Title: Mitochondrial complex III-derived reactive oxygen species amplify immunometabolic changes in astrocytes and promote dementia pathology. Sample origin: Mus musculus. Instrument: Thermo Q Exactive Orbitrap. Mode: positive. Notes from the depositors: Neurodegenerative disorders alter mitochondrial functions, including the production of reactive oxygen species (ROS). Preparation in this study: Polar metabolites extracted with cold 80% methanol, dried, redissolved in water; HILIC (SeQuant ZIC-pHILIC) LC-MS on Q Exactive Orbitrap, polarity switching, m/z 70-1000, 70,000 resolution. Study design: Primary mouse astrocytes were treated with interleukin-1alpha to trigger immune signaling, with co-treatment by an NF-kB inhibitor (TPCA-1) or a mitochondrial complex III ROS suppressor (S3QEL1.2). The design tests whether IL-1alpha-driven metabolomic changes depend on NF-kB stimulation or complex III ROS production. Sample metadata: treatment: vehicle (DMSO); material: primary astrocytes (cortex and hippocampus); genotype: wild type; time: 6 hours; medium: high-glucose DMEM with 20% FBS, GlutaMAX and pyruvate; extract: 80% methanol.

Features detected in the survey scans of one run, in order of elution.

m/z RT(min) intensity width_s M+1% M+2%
158.081 11.44 1.2e5 56 - -
289.161 11.44 1.1e5 14 - -
535.107 11.44 1.0e5 9 - -
418.130 11.44 9.8e4 10 - -
206.048 11.44 9.4e4 11 - -
227.069 11.44 9.1e4 14 - -
169.133 11.44 8.8e4 7 - -
141.066 11.44 8.8e4 6 - -
139.050 11.44 8.4e4 11 - -
353.107 11.44 8.0e4 11 - -
500.148 11.44 7.5e4 6 - -
428.037 11.44 6.9e4 12 - -
345.105 11.44 5.7e4 9 - -
271.089 11.46 4.6e5 12 - -
131.034 11.46 2.5e5 12 - -
172.060 11.46 1.5e5 13 - -
617.140 11.46 1.3e5 14 - -
226.037 11.46 1.3e5 13 - -
768.121 11.46 1.2e5 14 - -
85.028 11.46 7.3e4 6 - -
284.032 11.46 6.7e4 8 - -
324.085 11.46 6.2e4 12 - -
595.157 11.48 2.1e5 14 - -
234.144 11.48 2.1e5 12 - -
130.055 11.48 2.0e5 12 - -
290.171 11.48 1.9e5 12 - -
130.054 11.48 1.8e5 12 - -
274.212 11.48 1.4e5 22 - -
464.135 11.48 1.4e5 10 - -
211.056 11.48 1.3e5 14 - -
165.113 11.48 1.1e5 35 - -
131.047 11.48 1.0e5 10 - -
226.073 11.48 8.6e4 22 - -
359.147 11.48 7.8e4 8 - -
158.096 11.48 7.0e4 300 - -
90.091 11.48 6.7e4 11 - -
320.073 11.48 5.8e4 7 - -
139.086 11.48 5.7e4 48 - -
435.127 11.50 5.0e5 11 - -
162.068 11.50 4.9e5 11 - -
148.079 11.50 4.1e5 51 - -
192.024 11.50 3.1e5 13 - -
339.064 11.50 2.9e5 11 - -
230.051 11.50 2.7e5 13 - -
170.042 11.50 2.5e5 11 - -
304.100 11.50 2.3e5 11 - -
270.064 11.50 2.0e5 14 - -
295.113 11.50 1.6e5 8 - -
279.154 11.50 1.1e5 23 - -
99.055 11.50 1.0e5 266 - -
414.160 11.50 8.4e4 16 - -
789.617 11.50 7.8e4 14 - -
127.086 11.50 7.4e4 12 - -
186.185 11.50 6.8e4 31 - -
195.088 11.50 6.5e4 18 - -
452.187 11.50 5.4e4 8 - -
365.104 11.52 2.8e5 17 - -
734.568 11.52 2.5e5 56 - -
261.155 11.52 2.3e5 11 - -
491.129 11.52 2.2e5 14 - -
332.038 11.52 1.5e5 12 - -
166.097 11.52 1.5e5 301 - -
457.096 11.52 1.4e5 8 - -
493.123 11.52 1.4e5 14 - -
786.598 11.52 1.0e5 18 - -
167.055 11.52 9.4e4 11 - -
310.113 11.52 6.3e4 6 - -
194.048 11.52 6.0e4 7 - -
142.086 11.52 5.8e4 367 - -
432.145 11.52 5.4e4 6 - -
436.142 11.54 2.4e5 12 - -
162.064 11.54 1.6e5 7 - -
353.080 11.54 1.6e5 12 - -
168.032 11.54 1.2e5 13 - -
207.081 11.54 1.1e5 12 - -
166.047 11.54 9.7e4 16 - -
165.083 11.54 7.7e4 12 - -
429.075 11.54 7.6e4 18 - -
730.235 11.54 6.8e4 17 - -
128.107 11.54 6.8e4 369 - -
252.032 11.54 6.5e4 19 - -
120.055 11.54 6.5e4 6 - -
82.048 11.54 6.0e4 7 - -
151.061 11.54 5.9e4 23 - -
814.686 11.54 5.8e4 16 - -
318.177 11.54 5.3e4 14 - -
274.068 11.54 5.2e4 12 - -
172.169 11.54 4.7e4 34 - -
449.143 11.56 4.9e5 11 14 -
285.119 11.56 1.8e5 19 - -
294.090 11.56 9.5e4 17 - -
367.110 11.56 8.2e4 10 - -
285.093 11.56 7.0e4 11 - -
80.049 11.56 5.7e4 203 - -
326.030 11.56 5.4e4 10 - -
218.150 11.56 5.4e4 11 - -
228.232 11.56 5.3e4 7 - -
323.144 11.58 1.6e5 10 - -
145.049 11.58 1.6e5 12 - -
471.111 11.58 1.4e5 8 - -
266.098 11.58 1.1e5 11 - -
367.123 11.58 1.0e5 10 - -
731.604 11.58 1.0e5 29 - -
513.110 11.58 7.2e4 12 - -
296.106 11.58 7.0e4 14 - -
206.102 11.58 6.5e4 22 - -
145.062 11.58 6.3e4 11 - -
471.125 11.58 5.3e4 8 - -
120.090 11.58 5.3e4 49 - -
163.073 11.60 4.3e5 12 - -
489.114 11.60 3.5e5 12 17 -
200.032 11.60 2.7e5 11 - -
206.040 11.60 2.3e5 11 - -
346.116 11.60 1.6e5 12 - -
345.126 11.60 1.3e5 10 - -
240.053 11.60 1.2e5 12 - -
89.060 11.60 8.3e4 31 - -
511.096 11.60 7.1e4 10 - -
137.082 11.60 7.0e4 92 - -
347.228 11.60 7.0e4 8 - -
227.060 11.60 6.5e4 12 - -
733.555 11.60 4.5e4 16 - -
367.096 11.62 1.5e5 8 - -
271.103 11.62 1.3e5 28 - -
373.163 11.62 1.1e5 14 - -
144.059 11.62 9.5e4 11 - -
244.066 11.62 8.3e4 12 - -
127.050 11.62 5.0e4 5 - -
868.868 11.62 4.9e4 12 - -
125.082 11.62 3.9e4 21 - -
225.072 11.64 5.2e5 88 - -
787.601 11.64 4.8e4 24 - -
293.084 11.66 1.7e5 13 - -
443.091 11.66 8.1e4 10 - -
457.107 11.66 6.2e4 6 - -
266.048 11.66 5.6e4 9 - -
172.116 11.66 5.2e4 46 - -
532.186 11.66 4.9e4 12 - -
554.168 11.66 4.0e4 10 - -
303.067 11.68 1.2e5 11 - -
290.134 11.68 7.2e4 16 - -
229.227 11.68 5.3e4 358 - -
868.367 11.68 4.3e4 15 - -
151.086 11.68 4.2e4 33 - -
142.948 11.68 4.2e4 15 - -
178.122 11.68 4.0e4 27 - -
178.008 11.70 2.5e5 11 - -
273.119 11.70 1.9e5 16 - -
216.035 11.70 1.3e5 11 - -
74.024 11.70 1.1e5 13 - -
325.049 11.70 9.7e4 10 - -
318.202 11.70 5.9e4 13 - -
156.964 11.70 5.6e4 9 - -
257.061 11.70 5.6e4 10 - -
339.078 11.70 4.7e4 6 - -
415.059 11.70 4.6e4 7 - -
147.082 11.70 4.5e4 17 - -
255.058 11.70 4.2e4 9 - -
438.219 11.70 3.9e4 9 - -
116.034 11.72 3.0e5 12 - -
157.061 11.72 1.9e5 13 - -
289.051 11.72 1.8e5 7 - -
241.079 11.72 1.1e5 13 - -
311.033 11.72 1.1e5 9 - -
233.076 11.72 5.9e4 11 - -
498.219 11.72 5.3e4 16 - -
401.044 11.72 4.9e4 5 - -
272.061 11.72 3.9e4 12 - -
232.140 11.74 2.6e5 19 - -
190.071 11.74 1.8e5 15 - -
298.101 11.74 1.5e5 15 - -
291.129 11.74 9.6e4 12 - -
238.067 11.74 8.5e4 12 - -
262.150 11.74 7.4e4 15 - -
463.097 11.74 7.2e4 10 - -
238.017 11.74 6.8e4 12 - -
182.033 11.74 5.6e4 44 - -
202.056 11.74 5.5e4 47 - -
263.087 11.74 5.2e4 10 - -
458.089 11.74 3.9e4 6 - -
132.102 11.76 4.1e5 230 - -
204.086 11.76 1.7e5 15 - -
469.115 11.76 6.3e4 7 - -
147.070 11.76 4.9e4 30 - -
324.045 11.76 4.4e4 15 - -
422.126 11.76 4.1e4 11 - -
247.129 11.76 4.1e4 10 - -
103.086 11.78 3.8e5 66 - -
336.077 11.78 2.6e5 10 19 -
364.108 11.78 7.6e4 11 - -
272.089 11.78 6.9e4 17 - -
256.092 11.78 5.0e4 6 - -
436.121 11.78 4.5e4 9 - -
448.069 11.78 3.9e4 5 - -
156.085 11.78 3.9e4 17 - -
408.089 11.80 1.3e5 10 - -
212.053 11.80 1.1e5 15 - -
350.092 11.80 7.2e4 12 - -
315.032 11.80 4.4e4 10 - -
171.095 11.80 4.2e4 28 - -
